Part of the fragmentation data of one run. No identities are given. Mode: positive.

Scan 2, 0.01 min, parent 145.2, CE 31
msms <- data.frame(mz = c(85.2, 86.1, 99.1, 103.1, 127.1),
  intensity = c(1000, 62, 51, 48, 558))

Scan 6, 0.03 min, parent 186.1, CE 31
msms <- data.frame(mz = c(77.1, 95.2, 104.1, 110.1, 111.1, 120.1, 123.3, 139.2, 140.2, 143.1, 149.2, 151.1, 157.1, 158.1, 167.1, 168.2, 169.1, 170.0),
  intensity = c(65, 92, 80, 410, 56, 113, 91, 126, 62, 152, 51, 64, 123, 49, 569, 314, 375, 1000))

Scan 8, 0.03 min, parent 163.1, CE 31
msms <- data.frame(mz = c(89.2, 101.1, 107.2, 117.1, 119.1, 131.1, 132.0, 133.9, 135.1, 144.0, 145.1, 146.0, 147.2),
  intensity = c(275, 58, 1000, 169, 47, 82, 146, 111, 50, 92, 193, 164, 56))

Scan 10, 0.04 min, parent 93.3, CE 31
msms <- data.frame(mz = c(57.2, 75.1),
  intensity = c(97, 1000))

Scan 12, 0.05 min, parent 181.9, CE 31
msms <- data.frame(mz = c(133.1, 134.2, 135.1, 136.1, 138.1, 154.1, 163.2, 164.0),
  intensity = c(484, 1000, 413, 70, 122, 111, 144, 269))

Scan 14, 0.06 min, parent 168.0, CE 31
msms <- data.frame(mz = c(105.2, 107.0, 109.2, 111.2, 121.1, 122.1, 123.1, 124.2, 125.2, 126.2, 131.1, 136.1, 139.1, 140.2, 149.0, 150.0, 151.2),
  intensity = c(82, 133, 81, 43, 595, 228, 162, 46, 158, 81, 42, 46, 393, 333, 578, 1000, 432))

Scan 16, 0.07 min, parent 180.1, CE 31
msms <- data.frame(mz = c(123.2, 132.1, 133.1, 134.1, 135.2, 138.1, 145.0, 151.0, 152.1, 161.3, 162.1, 163.2),
  intensity = c(44, 62, 753, 948, 234, 198, 49, 107, 255, 168, 485, 1000))

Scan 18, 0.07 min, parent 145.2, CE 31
msms <- data.frame(mz = c(85.1, 86.1, 99.1, 127.1),
  intensity = c(1000, 62, 53, 525))

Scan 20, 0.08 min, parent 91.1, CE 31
msms <- data.frame(mz = c(73.1),
  intensity = c(1000))

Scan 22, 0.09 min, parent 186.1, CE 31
msms <- data.frame(mz = c(77.2, 95.1, 104.1, 110.1, 111.2, 120.0, 123.2, 138.0, 139.1, 140.1, 143.0, 151.2, 157.1, 158.1, 167.1, 168.1, 169.0, 170.1),
  intensity = c(85, 91, 114, 415, 53, 120, 89, 56, 129, 71, 207, 79, 139, 61, 567, 314, 443, 1000))

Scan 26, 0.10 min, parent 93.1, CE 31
msms <- data.frame(mz = c(57.2, 75.1),
  intensity = c(145, 1000))

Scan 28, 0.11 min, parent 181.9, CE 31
msms <- data.frame(mz = c(133.1, 134.1, 135.1, 136.2, 138.1, 153.2, 154.1, 163.1, 164.0),
  intensity = c(482, 1000, 427, 63, 99, 52, 97, 94, 268))

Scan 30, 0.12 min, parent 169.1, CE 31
msms <- data.frame(mz = c(107.2, 109.1, 123.2, 140.1, 141.1, 150.2, 151.1, 152.1),
  intensity = c(68, 78, 138, 42, 563, 122, 1000, 48))

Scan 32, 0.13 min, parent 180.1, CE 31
msms <- data.frame(mz = c(105.2, 132.2, 133.2, 134.1, 135.2, 138.2, 145.1, 151.1, 152.1, 161.0, 162.0, 163.1),
  intensity = c(43, 84, 524, 542, 152, 172, 49, 117, 248, 131, 449, 1000))

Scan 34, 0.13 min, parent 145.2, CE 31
msms <- data.frame(mz = c(85.1, 86.1, 99.1, 103.2, 127.1),
  intensity = c(1000, 65, 58, 46, 571))

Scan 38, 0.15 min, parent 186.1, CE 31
msms <- data.frame(mz = c(77.2, 95.1, 104.2, 110.1, 111.1, 120.1, 123.2, 139.1, 140.1, 143.0, 149.1, 151.1, 157.1, 158.2, 167.1, 168.1, 169.0, 170.0),
  intensity = c(55, 80, 93, 463, 65, 123, 119, 123, 79, 169, 42, 65, 203, 65, 538, 310, 410, 1000))

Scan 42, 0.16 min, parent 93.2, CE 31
msms <- data.frame(mz = c(57.2, 75.1),
  intensity = c(128, 1000))

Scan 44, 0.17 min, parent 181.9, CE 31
msms <- data.frame(mz = c(133.2, 134.1, 135.1, 136.2, 138.2, 153.3, 154.2, 163.3, 164.0, 165.1),
  intensity = c(475, 1000, 417, 58, 102, 45, 109, 172, 251, 41))

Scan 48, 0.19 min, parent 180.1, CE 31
msms <- data.frame(mz = c(105.1, 132.1, 133.2, 134.1, 135.1, 138.2, 145.1, 151.0, 152.1, 161.1, 162.1, 163.2, 164.2),
  intensity = c(41, 42, 615, 815, 200, 168, 46, 104, 282, 124, 478, 1000, 58))

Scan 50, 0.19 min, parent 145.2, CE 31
msms <- data.frame(mz = c(85.2, 86.2, 99.1, 103.1, 127.1),
  intensity = c(1000, 66, 53, 54, 556))

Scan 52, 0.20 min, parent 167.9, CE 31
msms <- data.frame(mz = c(97.2, 105.2, 107.0, 109.1, 120.1, 121.1, 122.2, 123.1, 124.1, 125.1, 126.1, 135.0, 139.0, 140.1, 141.1, 149.0, 150.0, 151.1),
  intensity = c(44, 60, 103, 53, 43, 661, 261, 166, 61, 140, 114, 46, 464, 390, 48, 708, 1000, 417))

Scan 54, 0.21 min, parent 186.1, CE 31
msms <- data.frame(mz = c(77.1, 95.0, 104.1, 110.1, 111.1, 120.1, 123.2, 139.1, 140.1, 143.1, 149.2, 151.1, 157.1, 158.2, 167.1, 168.2, 169.1, 170.0),
  intensity = c(87, 75, 96, 472, 61, 153, 117, 99, 51, 176, 49, 80, 156, 60, 563, 375, 469, 1000))

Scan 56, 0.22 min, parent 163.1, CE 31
msms <- data.frame(mz = c(89.1, 101.1, 107.1, 117.1, 118.1, 119.1, 127.1, 131.0, 132.0, 133.9, 135.0, 144.0, 145.1, 146.0, 147.1),
  intensity = c(294, 48, 1000, 189, 40, 47, 40, 64, 150, 107, 53, 83, 220, 169, 56))

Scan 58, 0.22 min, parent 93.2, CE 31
msms <- data.frame(mz = c(57.1, 75.1),
  intensity = c(101, 1000))

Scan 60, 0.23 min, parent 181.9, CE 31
msms <- data.frame(mz = c(133.2, 134.2, 135.2, 136.2, 138.2, 154.1, 163.2, 164.1, 165.0),
  intensity = c(568, 1000, 405, 61, 105, 101, 153, 275, 47))

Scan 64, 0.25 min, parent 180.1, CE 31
msms <- data.frame(mz = c(105.1, 132.1, 133.1, 134.1, 135.1, 137.1, 138.2, 145.1, 151.0, 152.1, 161.2, 162.0, 163.1),
  intensity = c(50, 67, 499, 646, 158, 40, 196, 55, 108, 328, 156, 435, 1000))

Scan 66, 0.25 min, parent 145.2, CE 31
msms <- data.frame(mz = c(85.1, 86.2, 99.1, 103.2, 127.1),
  intensity = c(1000, 64, 54, 44, 561))

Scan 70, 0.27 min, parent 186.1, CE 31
msms <- data.frame(mz = c(77.1, 95.1, 104.0, 110.1, 111.2, 120.1, 123.2, 138.1, 139.1, 140.2, 143.0, 151.0, 157.1, 158.2, 167.1, 168.2, 169.1, 170.1),
  intensity = c(77, 90, 98, 409, 69, 126, 78, 42, 110, 74, 157, 67, 135, 54, 560, 309, 415, 1000))

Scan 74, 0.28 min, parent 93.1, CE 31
msms <- data.frame(mz = c(57.2, 75.1),
  intensity = c(114, 1000))

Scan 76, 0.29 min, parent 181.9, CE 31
msms <- data.frame(mz = c(133.1, 134.1, 135.1, 136.1, 138.2, 153.1, 154.1, 163.1, 164.0),
  intensity = c(461, 1000, 430, 58, 120, 48, 118, 118, 298))

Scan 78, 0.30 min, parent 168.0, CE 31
msms <- data.frame(mz = c(95.2, 105.1, 107.2, 108.2, 109.1, 111.2, 121.1, 122.1, 123.1, 124.1, 125.1, 126.1, 136.2, 139.0, 140.2, 149.1, 150.0, 151.1),
  intensity = c(46, 91, 86, 54, 55, 60, 435, 262, 148, 45, 178, 83, 47, 437, 365, 568, 1000, 433))

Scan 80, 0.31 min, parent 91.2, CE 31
msms <- data.frame(mz = c(73.2),
  intensity = c(1000))

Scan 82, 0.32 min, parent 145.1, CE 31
msms <- data.frame(mz = c(85.1, 86.1, 99.2, 103.1, 127.0),
  intensity = c(1000, 65, 58, 52, 590))

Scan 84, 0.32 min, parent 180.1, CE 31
msms <- data.frame(mz = c(132.3, 133.1, 134.1, 135.1, 138.2, 145.0, 151.1, 152.1, 161.1, 162.1, 163.1),
  intensity = c(90, 652, 839, 204, 200, 64, 102, 302, 123, 474, 1000))

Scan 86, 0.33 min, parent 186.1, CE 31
msms <- data.frame(mz = c(77.1, 95.1, 104.1, 110.1, 111.2, 120.1, 123.2, 138.1, 139.2, 140.1, 142.9, 151.3, 153.1, 157.1, 167.1, 168.2, 169.0, 170.1),
  intensity = c(63, 87, 86, 439, 60, 100, 98, 51, 104, 97, 154, 65, 49, 116, 580, 271, 431, 1000))

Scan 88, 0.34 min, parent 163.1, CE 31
msms <- data.frame(mz = c(89.1, 101.1, 107.1, 117.1, 118.1, 119.0, 131.1, 132.0, 134.0, 135.1, 144.0, 145.1, 145.9),
  intensity = c(286, 68, 1000, 196, 44, 44, 78, 157, 118, 50, 79, 205, 226))

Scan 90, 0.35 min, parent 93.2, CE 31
msms <- data.frame(mz = c(57.1, 75.1),
  intensity = c(149, 1000))

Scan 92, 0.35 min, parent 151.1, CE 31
msms <- data.frame(mz = c(89.2, 91.1, 93.2, 105.3, 107.1, 109.1, 122.3, 123.1, 132.0, 133.1, 134.2),
  intensity = c(62, 45, 90, 58, 1000, 589, 52, 542, 429, 553, 78))

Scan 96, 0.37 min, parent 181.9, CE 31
msms <- data.frame(mz = c(133.1, 134.2, 135.1, 136.1, 138.2, 153.1, 154.1, 163.3, 164.0),
  intensity = c(479, 1000, 448, 61, 117, 46, 122, 173, 250))

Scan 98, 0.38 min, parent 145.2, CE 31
msms <- data.frame(mz = c(85.1, 86.2, 99.1, 103.2, 127.1),
  intensity = c(1000, 56, 50, 49, 538))

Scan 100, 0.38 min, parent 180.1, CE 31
msms <- data.frame(mz = c(105.2, 132.0, 133.1, 134.1, 135.2, 137.1, 138.2, 145.0, 151.0, 152.1, 161.0, 162.1, 163.1),
  intensity = c(47, 55, 649, 731, 180, 40, 213, 62, 150, 308, 150, 532, 1000))

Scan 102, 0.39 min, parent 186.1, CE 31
msms <- data.frame(mz = c(77.1, 95.1, 104.1, 110.1, 111.2, 120.0, 123.1, 126.1, 138.2, 139.1, 140.1, 143.0, 151.2, 157.1, 167.1, 168.2, 169.0, 170.0),
  intensity = c(59, 98, 122, 489, 66, 134, 115, 50, 61, 131, 89, 167, 63, 156, 598, 324, 531, 1000))

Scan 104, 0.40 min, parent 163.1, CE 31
msms <- data.frame(mz = c(89.2, 101.2, 107.1, 117.1, 119.1, 131.1, 132.1, 134.0, 135.1, 144.1, 145.1, 146.0),
  intensity = c(295, 57, 1000, 176, 46, 59, 135, 94, 53, 91, 186, 192))

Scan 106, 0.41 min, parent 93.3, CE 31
msms <- data.frame(mz = c(57.1, 75.2),
  intensity = c(99, 1000))

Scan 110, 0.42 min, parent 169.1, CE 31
msms <- data.frame(mz = c(107.2, 109.2, 123.1, 140.1, 141.1, 150.3, 151.1, 152.2),
  intensity = c(73, 80, 154, 44, 574, 130, 1000, 64))

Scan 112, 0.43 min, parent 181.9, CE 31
msms <- data.frame(mz = c(133.2, 134.1, 135.1, 136.2, 138.2, 153.1, 154.1, 162.0, 163.3, 164.1),
  intensity = c(520, 1000, 430, 58, 100, 48, 110, 53, 159, 258))

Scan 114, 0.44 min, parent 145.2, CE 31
msms <- data.frame(mz = c(85.1, 86.2, 99.1, 103.2, 127.0),
  intensity = c(1000, 67, 50, 46, 516))

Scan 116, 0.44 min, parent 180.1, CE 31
msms <- data.frame(mz = c(132.2, 133.1, 134.1, 135.1, 138.2, 145.0, 151.0, 152.1, 161.0, 162.0, 163.0, 164.2),
  intensity = c(67, 530, 679, 139, 163, 51, 122, 289, 148, 507, 1000, 44))

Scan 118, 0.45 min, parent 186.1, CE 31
msms <- data.frame(mz = c(77.0, 95.2, 104.1, 110.1, 111.2, 120.0, 123.2, 126.1, 139.1, 140.1, 143.0, 151.1, 157.1, 158.2, 167.1, 168.2, 169.0, 170.0),
  intensity = c(61, 111, 105, 459, 63, 103, 107, 56, 115, 87, 186, 68, 175, 53, 586, 293, 403, 1000))

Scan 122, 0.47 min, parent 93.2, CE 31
msms <- data.frame(mz = c(57.2, 75.0, 85.3),
  intensity = c(129, 1000, 76))

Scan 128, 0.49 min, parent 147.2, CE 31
msms <- data.frame(mz = c(72.1, 75.1, 112.2, 129.1, 130.1),
  intensity = c(448, 235, 106, 1000, 102))

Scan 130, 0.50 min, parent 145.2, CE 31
msms <- data.frame(mz = c(72.2, 75.1, 85.1, 86.2, 99.2, 103.1, 112.2, 127.1, 128.0, 129.1, 136.7),
  intensity = c(315, 157, 1000, 66, 59, 51, 105, 572, 55, 601, 115))

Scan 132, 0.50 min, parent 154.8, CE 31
msms <- data.frame(mz = c(93.2, 94.4, 95.3, 96.2, 108.1, 109.2, 110.1, 111.2, 112.2, 113.1, 123.1, 126.2, 127.1, 136.0, 137.1, 138.1, 145.7),
  intensity = c(114, 40, 90, 47, 119, 368, 184, 79, 45, 64, 46, 125, 176, 1000, 747, 72, 167))

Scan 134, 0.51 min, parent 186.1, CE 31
msms <- data.frame(mz = c(77.2, 95.1, 104.1, 110.2, 120.1, 123.1, 131.0, 138.4, 139.1, 140.1, 143.0, 151.2, 157.1, 158.1, 167.1, 168.2, 169.1, 170.1),
  intensity = c(68, 93, 122, 413, 142, 117, 90, 50, 94, 87, 191, 57, 132, 53, 503, 381, 495, 1000))

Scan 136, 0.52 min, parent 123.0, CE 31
msms <- data.frame(mz = c(57.2, 67.2, 79.2, 81.1, 94.1, 95.1, 100.2, 104.3, 105.2, 114.7, 123.1),
  intensity = c(160, 98, 289, 1000, 129, 493, 127, 42, 298, 190, 102))

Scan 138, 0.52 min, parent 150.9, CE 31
msms <- data.frame(mz = c(107.1, 109.2, 123.2, 132.9),
  intensity = c(92, 59, 57, 1000))

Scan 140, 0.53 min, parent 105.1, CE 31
msms <- data.frame(mz = c(87.2),
  intensity = c(1000))

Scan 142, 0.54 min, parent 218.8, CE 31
msms <- data.frame(mz = c(200.9, 218.8),
  intensity = c(1000, 58))

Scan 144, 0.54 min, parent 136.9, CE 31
msms <- data.frame(mz = c(81.1, 91.0, 93.2, 95.3, 108.0, 109.1, 117.9, 119.1),
  intensity = c(46, 40, 59, 66, 167, 68, 1000, 255))

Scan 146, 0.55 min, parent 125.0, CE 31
msms <- data.frame(mz = c(81.2, 82.0, 85.0, 95.1, 96.2, 97.2, 98.0, 102.0, 103.1, 106.9, 108.1, 109.1, 115.1, 115.8),
  intensity = c(132, 77, 619, 60, 46, 205, 136, 74, 48, 160, 73, 41, 1000, 241))

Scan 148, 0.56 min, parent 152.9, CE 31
msms <- data.frame(mz = c(93.2, 95.1, 97.1, 107.1, 108.1, 109.2, 110.2, 111.1, 120.9, 124.1, 125.1, 129.3, 133.3, 134.2, 135.0, 136.1, 143.7),
  intensity = c(54, 111, 44, 111, 139, 187, 51, 47, 101, 107, 114, 41, 52, 235, 727, 188, 1000))

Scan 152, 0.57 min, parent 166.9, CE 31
msms <- data.frame(mz = c(60.2, 107.2, 112.1, 120.1, 121.1, 122.1, 123.2, 124.2, 125.1, 130.0, 134.9, 136.5, 138.0, 139.2, 148.3, 149.1, 157.8, 167.0),
  intensity = c(68, 79, 47, 504, 564, 70, 219, 114, 69, 45, 152, 155, 301, 300, 258, 1000, 256, 68))

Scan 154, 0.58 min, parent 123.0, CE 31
msms <- data.frame(mz = c(57.4, 67.0, 79.1, 81.2, 94.1, 95.0, 99.5, 103.4, 104.2, 105.1, 123.1),
  intensity = c(306, 136, 362, 1000, 120, 491, 213, 140, 191, 223, 258))

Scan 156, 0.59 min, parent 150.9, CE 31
msms <- data.frame(mz = c(93.2, 105.1, 107.1, 109.1, 122.1, 123.2, 132.1, 133.0, 134.2),
  intensity = c(47, 52, 234, 156, 44, 182, 154, 1000, 54))

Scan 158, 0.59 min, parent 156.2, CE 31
msms <- data.frame(mz = c(110.1),
  intensity = c(1000))

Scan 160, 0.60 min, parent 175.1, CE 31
msms <- data.frame(mz = c(60.1, 70.2, 112.1, 116.1, 130.1, 157.1, 158.1),
  intensity = c(461, 47, 51, 516, 384, 794, 1000))

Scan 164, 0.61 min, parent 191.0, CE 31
msms <- data.frame(mz = c(123.1),
  intensity = c(1000))

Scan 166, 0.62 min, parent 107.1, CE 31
msms <- data.frame(mz = c(60.1, 88.1, 89.1, 107.0),
  intensity = c(1000, 103, 91, 371))

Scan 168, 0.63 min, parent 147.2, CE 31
msms <- data.frame(mz = c(129.3, 130.1),
  intensity = c(83, 1000))

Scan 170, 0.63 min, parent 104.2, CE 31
msms <- data.frame(mz = c(60.1, 104.2),
  intensity = c(1000, 412))

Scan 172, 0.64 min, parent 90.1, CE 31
msms <- data.frame(mz = c(61.9, 72.1),
  intensity = c(44, 1000))

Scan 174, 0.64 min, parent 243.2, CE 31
msms <- data.frame(mz = c(104.2),
  intensity = c(1000))

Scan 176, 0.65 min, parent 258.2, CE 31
msms <- data.frame(mz = c(104.1),
  intensity = c(1000))

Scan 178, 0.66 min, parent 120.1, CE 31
msms <- data.frame(mz = c(74.1, 102.1),
  intensity = c(1000, 966))

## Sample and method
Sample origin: Rattus norvegicus
Acquired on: Thermo Q Exactive Orbitrap
Method: positive mode, reversed phase C18-PFP
Material: brain tissue
Sample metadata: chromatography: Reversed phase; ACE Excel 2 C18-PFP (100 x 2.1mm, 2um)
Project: Cocaine administration and withdrawal
